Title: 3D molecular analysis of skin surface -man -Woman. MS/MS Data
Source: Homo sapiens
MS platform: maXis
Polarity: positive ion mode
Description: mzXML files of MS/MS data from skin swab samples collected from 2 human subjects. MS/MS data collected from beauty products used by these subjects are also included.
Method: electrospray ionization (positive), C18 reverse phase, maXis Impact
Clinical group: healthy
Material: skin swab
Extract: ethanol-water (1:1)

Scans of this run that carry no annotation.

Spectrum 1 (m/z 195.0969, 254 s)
{"mz_values": [195.0993, 193.1208, 193.0766, 171.0360, 161.0579, 143.0800, 137.1015, 135.0699], "intensity_values": [100, 35, 35, 33, 39, 52, 31, 22]}

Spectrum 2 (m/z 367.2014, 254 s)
{"mz_values": [367.2064, 365.1900, 365.1384, 364.1635, 351.1778, 346.2532, 324.8365, 319.1935, 301.2987, 296.0874, 288.2324, 265.1486, 253.1344, 249.2733, 247.1066, 233.2006, 227.0925, 205.0862, 196.1028, 195.0940, 123.0376, 91.0189], "intensity_values": [43, 32, 100, 10, 10, 11, 11, 9, 10, 13, 9, 10, 11, 10, 10, 11, 9, 9, 9, 24, 12, 11]}

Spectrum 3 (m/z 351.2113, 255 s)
{"mz_values": [351.2154, 349.1988, 349.1562, 306.0922, 291.1322, 289.1489, 286.7577, 265.9530, 253.1345, 250.1320, 240.0926, 233.1733, 229.0794, 209.8882, 202.9174, 192.1292, 192.1071, 165.0914, 147.0811, 113.0600, 111.1193, 82.0407], "intensity_values": [100, 15, 6, 3, 3, 3, 3, 3, 3, 3, 3, 3, 4, 4, 3, 3, 3, 4, 3, 3, 3, 4]}

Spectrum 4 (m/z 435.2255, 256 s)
{"mz_values": [433.2176, 431.3792, 417.2800, 377.0681, 371.2509, 347.0945, 307.1273, 303.1915, 279.0648, 277.0437, 263.1205, 261.1033, 245.1021, 225.1322, 193.0821, 189.1284, 176.9084, 150.9660, 146.0642, 143.0514, 137.0922, 109.1039], "intensity_values": [100, 41, 34, 45, 43, 40, 40, 31, 30, 35, 41, 30, 34, 40, 35, 48, 44, 43, 34, 38, 39, 37]}

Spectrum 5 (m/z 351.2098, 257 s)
{"mz_values": [349.4273, 349.1995, 336.7314, 330.7682, 315.1953, 307.1310, 303.3546, 298.0809, 296.1425, 272.8263, 265.1294, 258.8539, 249.1535, 248.2220, 236.1492, 197.0909, 193.2344, 187.0594, 184.0663, 160.0014, 147.0836, 119.0829], "intensity_values": [15, 100, 18, 17, 30, 20, 19, 15, 18, 17, 20, 16, 25, 17, 20, 23, 15, 17, 17, 22, 17, 20]}

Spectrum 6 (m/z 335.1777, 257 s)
{"mz_values": [333.1912, 303.7292, 294.7126, 293.1736, 292.2372, 290.1518, 271.1752, 267.1490, 261.1421, 241.1579, 225.1145, 224.1390, 221.1100, 192.1073, 177.1654, 162.1004, 161.1919, 153.0864, 147.8885, 139.1155, 127.0392, 122.0353], "intensity_values": [74, 82, 84, 74, 74, 98, 68, 72, 91, 82, 70, 100, 81, 84, 74, 72, 75, 82, 96, 91, 81, 74]}

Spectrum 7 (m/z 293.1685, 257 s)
{"mz_values": [293.1693, 291.1615, 291.1324, 290.0027, 287.1524, 277.1897, 275.1324, 273.1683, 257.1883, 247.2915, 238.2674, 218.1280, 209.1200, 208.9350, 175.1446, 157.0993, 152.0637, 133.0972, 125.0616, 124.9615, 115.0560, 90.9772], "intensity_values": [100, 20, 22, 22, 24, 17, 20, 19, 19, 23, 26, 23, 23, 20, 19, 18, 15, 20, 15, 16, 23, 17]}

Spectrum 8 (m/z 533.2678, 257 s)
{"mz_values": [533.2716, 531.2396, 513.2855, 513.2495, 495.3140, 473.2924, 471.2595, 468.1709, 459.1795, 435.2782, 418.2200, 395.1552, 373.2134, 352.2793, 346.9538, 335.0898, 303.1224, 285.1155, 230.1502, 149.0914, 131.0911, 123.0753], "intensity_values": [98, 98, 75, 100, 92, 77, 84, 71, 80, 75, 87, 85, 72, 77, 79, 90, 89, 74, 72, 82, 74, 72]}

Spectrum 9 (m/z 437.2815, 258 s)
{"mz_values": [437.2880, 435.2717, 435.2333, 417.2434, 393.2264, 335.1843, 332.8599, 325.1488, 325.0913, 324.0228, 322.1875, 292.9212, 280.1731, 250.0879, 249.0943, 203.0703, 203.0249, 201.1970, 201.0446, 199.1077, 165.0663, 164.0548], "intensity_values": [100, 60, 74, 18, 20, 30, 22, 28, 21, 21, 30, 24, 23, 36, 25, 22, 22, 24, 24, 23, 23, 24]}

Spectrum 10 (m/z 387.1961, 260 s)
{"mz_values": [385.1341, 367.1931, 338.7098, 329.1771, 311.0778, 287.1825, 275.1057, 269.0977, 267.1130, 252.0684, 226.0858, 225.0963, 219.0576, 211.1675, 204.0556, 197.1270, 190.0711, 161.1387, 151.0416, 142.0794, 116.0765, 116.0615], "intensity_values": [92, 71, 86, 73, 75, 61, 69, 61, 64, 100, 69, 71, 93, 66, 90, 76, 59, 86, 76, 59, 64, 88]}

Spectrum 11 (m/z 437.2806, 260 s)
{"mz_values": [435.2583, 435.2483, 421.2657, 419.2950, 417.1864, 403.2486, 351.1032, 340.1215, 339.1129, 338.7134, 267.1943, 263.1269, 252.1474, 250.1445, 234.2474, 234.0037, 211.1154, 207.0862, 181.0247, 135.0791, 128.1137, 120.0447], "intensity_values": [93, 100, 51, 44, 39, 47, 41, 41, 49, 38, 45, 39, 44, 42, 44, 46, 46, 66, 58, 40, 48, 58]}

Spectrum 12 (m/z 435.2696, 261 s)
{"mz_values": [435.2744, 433.2997, 433.2589, 433.1961, 417.2493, 394.3089, 390.2093, 384.0962, 377.2229, 350.1457, 349.2004, 323.1459, 294.2105, 267.1523, 250.1133, 235.0983, 193.0961, 154.0854, 146.0378, 135.0746, 123.0400, 101.0607], "intensity_values": [100, 63, 77, 48, 99, 43, 49, 48, 53, 42, 41, 51, 45, 49, 47, 42, 49, 46, 53, 42, 55, 50]}
